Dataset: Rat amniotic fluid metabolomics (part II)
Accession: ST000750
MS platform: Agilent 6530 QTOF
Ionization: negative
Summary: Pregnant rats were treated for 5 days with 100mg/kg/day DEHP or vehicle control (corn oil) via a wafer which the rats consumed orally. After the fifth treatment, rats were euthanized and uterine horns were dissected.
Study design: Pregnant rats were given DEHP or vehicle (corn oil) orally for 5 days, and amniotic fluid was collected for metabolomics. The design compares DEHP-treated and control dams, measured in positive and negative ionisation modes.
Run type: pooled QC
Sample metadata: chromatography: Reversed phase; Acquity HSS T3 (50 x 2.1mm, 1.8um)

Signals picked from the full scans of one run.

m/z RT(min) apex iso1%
160.842 0.47 1.2e4 -
162.839 0.47 1.1e4 -
148.949 0.49 1.1e4 -
322.941 0.49 7.3e3 -
150.947 0.49 5.3e3 -
158.978 0.50 1.1e5 16
272.959 0.50 7.5e4 30
386.939 0.50 2.0e4 -
262.930 0.50 1.6e4 29
114.989 0.50 1.0e4 14
388.938 0.50 9.4e3 37
387.940 0.50 9.0e3 -
340.947 0.50 8.1e3 35
390.926 0.50 5.5e3 -
226.966 0.51 6.5e4 19
327.066 0.51 2.8e4 24
259.078 0.51 2.0e4 -
408.934 0.51 1.0e4 37
476.922 0.51 7.2e3 31
362.941 0.52 5.2e4 19
294.953 0.52 3.2e4 22
463.041 0.52 2.1e4 24
430.928 0.52 1.7e4 20
395.053 0.52 1.5e4 24
498.916 0.52 1.4e4 24
531.029 0.52 1.2e4 25
599.016 0.52 1.2e4 -
667.004 0.52 1.0e4 -
734.991 0.52 8.8e3 -
621.011 0.53 3.1e4 15
688.999 0.53 3.1e4 -
553.023 0.53 2.9e4 15
756.986 0.53 2.1e4 -
566.904 0.53 1.4e4 23
634.891 0.53 1.1e4 23
789.098 0.53 5.7e3 -
721.111 0.53 5.5e3 -
653.123 0.53 5.1e3 -
112.986 0.54 3.6e5 3
248.960 0.54 1.8e5 -
316.948 0.54 1.5e5 6
384.936 0.54 1.0e5 7
452.923 0.54 9.5e4 7
520.911 0.54 7.9e4 9
180.972 0.54 6.5e4 4
349.060 0.54 4.3e4 11
656.886 0.54 4.3e4 11
417.048 0.54 3.8e4 13
724.874 0.54 3.3e4 -
485.036 0.54 3.0e4 14
824.972 0.54 1.5e4 -
604.873 0.54 9.1e3 11
199.069 0.54 8.5e3 -
536.884 0.54 8.1e3 -
468.897 0.54 7.1e3 -
672.859 0.54 6.6e3 -
400.908 0.54 5.1e3 -
517.148 0.54 5.1e3 -
281.073 0.55 4.0e4 11
254.916 0.55 3.1e4 -
186.929 0.55 2.1e4 -
164.947 0.55 1.5e4 -
213.085 0.55 1.1e5 9
102.957 0.55 7.3e4 -
238.931 0.55 4.8e4 -
306.919 0.55 4.3e4 -
296.891 0.55 2.9e4 -
374.907 0.55 2.5e4 -
104.954 0.55 2.2e4 -
442.894 0.55 1.8e4 -
364.878 0.55 1.6e4 -
240.928 0.55 1.6e4 -
170.944 0.55 1.5e4 -
308.918 0.55 1.2e4 -
427.166 0.55 1.1e4 30
381.172 0.55 1.0e4 -
203.057 0.55 8.8e3 -
434.865 0.55 8.8e3 -
339.031 0.55 7.7e3 -
449.160 0.55 7.5e3 -
407.018 0.55 7.5e3 -
495.154 0.55 6.6e3 32
271.044 0.55 6.0e3 -
359.179 0.55 5.3e3 -
92.928 0.56 5.6e4 -
94.925 0.56 3.5e4 -
313.185 0.56 3.0e4 -
286.861 0.56 2.8e4 -
288.858 0.56 2.6e4 -
218.874 0.56 1.5e4 -
220.871 0.56 1.4e4 -
346.817 0.56 1.1e4 -
290.856 0.56 9.0e3 -
344.820 0.56 8.6e3 -
160.915 0.56 7.5e3 -
472.763 0.56 6.9e3 -
414.804 0.56 6.8e3 -
96.922 0.56 6.3e3 -
145.098 0.57 4.2e4 7
278.829 0.57 2.8e4 -
268.801 0.57 2.3e4 -
276.832 0.57 2.2e4 -
266.803 0.57 1.6e4 -
270.797 0.57 1.5e4 -
280.827 0.57 1.3e4 -
152.883 0.57 1.1e4 -
150.886 0.57 1.0e4 -
208.844 0.57 7.1e3 -
222.050 0.57 6.5e3 -
404.774 0.57 6.2e3 -
326.759 0.57 6.0e3 -
154.062 0.58 2.2e4 -
124.007 0.58 8.6e3 -
172.022 0.58 6.7e3 -
92.892 0.61 5.1e4 -
209.037 0.61 9.8e3 -
320.894 0.61 5.4e3 -
214.990 0.62 2.0e6 7
195.008 0.62 6.2e4 -
268.758 0.62 4.1e4 -
266.761 0.62 2.7e4 -
270.755 0.62 2.7e4 -
275.012 0.62 2.4e4 -
164.998 0.62 1.6e4 -
328.714 0.62 1.4e4 -
218.997 0.62 1.3e4 -
386.675 0.62 9.8e3 -
61.957 0.62 9.7e3 -
384.678 0.62 9.6e3 -
560.560 0.62 9.5e3 -
258.940 0.62 9.3e3 -
502.598 0.62 9.0e3 -
242.009 0.62 7.1e3 -
504.595 0.62 6.9e3 -
446.634 0.62 6.4e3 -
558.563 0.62 5.9e3 -
388.672 0.62 5.2e3 -
134.990 0.63 5.9e5 4
315.051 0.63 4.0e4 12
210.799 0.63 2.3e4 -
326.718 0.63 1.7e4 -
208.802 0.63 1.7e4 -
272.752 0.63 8.9e3 -
442.640 0.63 8.4e3 -
324.721 0.63 8.4e3 -
330.713 0.63 6.0e3 -
162.983 0.63 5.8e3 -
156.995 0.64 3.2e4 -
152.843 0.64 2.9e4 -
150.846 0.64 2.6e4 -
154.840 0.64 9.0e3 -
955.973 0.65 9.6e3 26
119.036 0.66 4.1e4 -
155.011 0.66 4.0e4 8
144.032 0.66 2.6e4 -
167.022 0.66 2.5e4 -
226.997 0.66 1.9e4 -
166.025 0.66 1.5e4 -
173.095 0.66 1.4e4 -
200.042 0.66 1.2e4 -
115.006 0.66 8.7e3 -
173.012 0.66 8.6e3 -
131.047 0.66 7.5e3 -
94.926 0.67 1.9e4 -
229.000 0.67 7.5e3 -
126.021 0.67 6.6e3 -
112.042 0.68 1.0e5 -
190.019 0.68 7.4e4 -
105.021 0.68 4.1e4 4
92.929 0.68 3.3e4 -
268.802 0.68 2.3e4 -
247.978 0.68 1.7e4 -
270.799 0.68 1.5e4 -
140.997 0.68 1.3e4 -
269.961 0.68 9.6e3 -
326.761 0.68 9.0e3 -
328.758 0.68 7.4e3 -
142.996 0.68 5.6e3 -
116.036 0.68 5.3e3 -
87.010 0.69 2.2e4 -
249.979 0.69 8.5e3 -
202.972 0.69 7.4e3 -
146.965 0.69 5.9e3 -
144.969 0.70 8.7e4 -
145.013 0.70 5.4e4 -
199.805 0.70 4.2e4 -
328.919 0.70 2.5e4 -
174.041 0.70 1.8e4 -
330.917 0.70 1.7e4 -
201.802 0.70 9.9e3 -
404.027 0.70 5.8e3 -
191.020 0.72 8.9e5 -
248.978 0.72 8.3e4 -
270.960 0.72 4.9e4 -
250.975 0.72 2.7e4 7
448.993 0.72 2.3e4 -
272.957 0.72 1.6e4 10
388.875 0.72 1.1e4 -
386.877 0.72 1.0e4 -
506.951 0.72 1.0e4 -
306.937 0.72 9.7e3 -
406.032 0.72 8.8e3 -
308.933 0.72 6.8e3 -
428.014 0.72 5.8e3 -
260.023 0.73 1.1e4 -
145.058 0.73 8.0e3 -
195.050 0.74 7.2e3 -
147.029 0.75 8.5e3 -
148.043 0.76 1.2e4 -
129.019 0.76 1.0e4 -
213.889 0.77 6.6e3 -
133.014 0.78 1.9e4 -
226.995 0.78 6.4e3 -
166.014 0.79 1.4e4 -
146.982 0.80 6.5e4 4
119.035 0.80 1.6e4 6
258.997 0.80 1.3e4 -
260.996 0.80 5.2e3 -
201.038 0.80 1.3e5 8
125.001 0.80 3.7e4 -
269.087 0.80 2.7e4 -
313.052 0.80 1.3e4 -
208.974 0.80 1.1e4 -
89.025 0.81 9.4e5 3
187.042 0.81 1.5e5 8
179.056 0.81 6.5e4 8
186.043 0.81 3.6e4 -
126.998 0.81 1.3e4 -
307.035 0.81 6.3e3 -
352.063 0.82 8.8e3 -
240.049 0.83 4.7e4 11
308.098 0.83 2.3e4 15
173.009 0.83 2.2e4 -
298.007 0.83 7.3e3 -
144.030 0.83 7.2e3 -
128.035 0.84 7.8e5 6
279.058 0.84 5.1e4 12
185.994 0.84 3.6e4 -
218.067 0.84 1.8e4 -
337.018 0.84 1.3e4 10
187.991 0.84 1.3e4 -
247.988 0.84 1.0e4 -
430.085 0.84 7.6e3 -
394.977 0.84 6.6e3 20
113.023 0.84 6.3e3 -
391.071 0.84 5.8e3 -
257.078 0.85 5.2e4 14
164.012 0.85 2.1e4 -
155.009 0.85 9.7e3 -
146.046 0.85 9.5e3 -
372.105 0.85 2.0e4 20
112.986 0.86 1.4e4 -
112.040 0.87 1.9e4 -
190.018 0.87 1.2e4 -
116.071 0.87 1.2e4 6
131.044 0.87 8.8e3 -
173.990 0.90 5.1e3 -
145.014 0.90 4.7e4 -
180.066 0.90 2.5e4 13
243.061 0.90 1.9e4 14
281.045 0.90 1.5e4 13
216.040 0.90 6.7e3 -
148.043 0.91 2.2e4 13
157.012 0.91 1.3e4 -
346.055 0.91 7.0e3 18
111.017 0.91 6.6e3 -
262.059 0.92 7.6e3 -
189.040 0.93 1.7e5 8
88.989 0.96 5.7e5 -
148.003 0.96 2.2e4 -
180.023 0.96 1.9e4 14
186.003 0.96 1.9e4 -
150.985 0.96 1.4e4 -
156.971 0.96 8.2e3 -
201.999 0.96 8.0e3 -
133.010 0.96 6.8e3 -
306.994 0.96 6.7e3 -
215.999 0.96 5.7e3 -
424.097 0.96 5.7e3 -
220.970 0.96 5.2e3 -
278.996 0.97 4.7e4 11
134.990 0.97 1.6e4 -
124.962 0.97 1.4e4 -
195.005 0.97 6.6e3 -
191.020 1.00 4.9e5 6
146.983 1.00 2.0e4 -
303.035 1.00 2.0e4 -
111.009 1.00 1.2e4 -
405.029 1.01 2.0e4 14
248.978 1.01 1.5e4 10
310.969 1.01 1.4e4 9
427.011 1.01 8.0e3 -
270.961 1.01 7.8e3 -
332.952 1.01 5.2e3 -
288.987 1.02 5.8e3 -
157.012 1.03 9.9e3 8
129.019 1.05 1.3e4 -
173.009 1.05 1.2e4 -
229.032 1.05 7.5e3 -
331.027 1.05 6.5e3 -
117.019 1.05 1.1e5 5
73.030 1.05 7.7e3 -
174.977 1.06 9.3e3 -
236.968 1.06 7.6e3 -
135.030 1.07 1.1e4 8
279.039 1.10 4.1e4 12
215.033 1.11 9.8e3 -
238.030 1.12 8.0e3 -
128.035 1.17 2.1e5 6
185.994 1.17 1.4e4 9
247.984 1.17 1.3e4 -
257.077 1.17 1.0e4 -
196.023 1.17 8.0e3 17
240.045 1.17 7.1e3 17
164.012 1.17 5.6e3 -
308.098 1.17 5.2e3 27
372.105 1.18 2.3e4 18
280.055 1.18 5.7e3 -
331.092 1.18 5.7e3 18
130.051 1.21 2.0e4 7
115.004 1.22 5.9e3 -
151.026 1.25 2.6e4 8
160.061 1.25 9.1e3 -
292.080 1.26 5.6e3 -
204.087 1.27 1.5e4 -
216.043 1.28 1.2e4 -
180.067 1.29 2.4e5 10
383.123 1.29 5.9e4 20
424.136 1.29 5.9e4 24
238.026 1.29 2.3e4 12
300.015 1.29 1.4e4 14
361.132 1.29 1.3e4 -
441.081 1.29 8.0e3 25
586.178 1.29 6.9e3 32
503.071 1.29 5.8e3 32
117.019 1.30 8.4e4 5
248.053 1.30 1.8e4 13
73.030 1.30 5.3e3 -
320.075 1.30 5.1e3 -
279.039 1.31 1.5e5 11
243.062 1.34 2.5e4 11
161.045 1.34 2.0e4 9
289.067 1.34 1.7e4 13
147.065 1.34 1.1e4 -
96.960 1.34 7.5e3 -
189.040 1.35 4.3e4 -
333.094 1.35 1.1e4 18
260.027 1.35 8.8e3 14
171.027 1.37 1.1e4 -
160.998 1.37 7.0e3 -
222.988 1.37 6.6e3 8
133.050 1.40 5.5e3 -
160.841 1.43 6.8e3 -
234.098 1.44 8.8e3 15
162.838 1.44 5.8e3 -
226.074 1.45 7.0e3 -
188.002 1.45 5.5e3 -
215.035 1.45 2.3e4 -
130.087 1.46 2.4e5 7
462.240 1.46 1.7e4 -
217.030 1.46 8.6e3 -
188.045 1.46 7.1e3 -
255.960 1.46 6.8e3 -
481.164 1.46 5.7e3 -
250.032 1.46 5.1e3 -
179.055 1.48 8.4e3 -
253.092 1.48 7.2e3 13
103.040 1.50 1.0e4 7
310.150 1.50 6.0e3 -
198.074 1.54 2.7e4 -
260.045 1.54 6.8e3 -
351.078 1.54 5.8e3 -
266.057 1.54 5.3e3 -
547.330 1.55 3.9e4 27
576.283 1.55 2.3e4 33
491.194 1.55 8.5e3 27
345.134 1.55 5.3e3 19
204.087 1.55 1.9e4 -
283.163 1.55 8.9e3 19
273.072 1.56 1.8e4 14
147.066 1.57 1.4e4 -
358.161 1.57 1.2e4 23
227.068 1.57 8.9e3 19
389.186 1.58 5.8e3 19
144.066 1.59 7.3e3 -
263.044 1.60 4.9e4 12
129.060 1.65 5.8e4 -
317.098 1.65 6.4e3 -
164.944 1.68 7.7e3 -
145.051 1.75 1.1e4 7
131.035 1.75 8.2e3 8
302.066 1.75 2.3e4 -
304.063 1.75 8.4e3 -
370.136 1.75 7.7e3 20
312.095 1.75 5.7e3 -
267.073 1.80 1.6e4 15
160.044 1.83 7.6e4 11
218.002 1.83 8.0e3 -
279.992 1.83 7.2e3 -
343.077 1.83 5.8e3 16
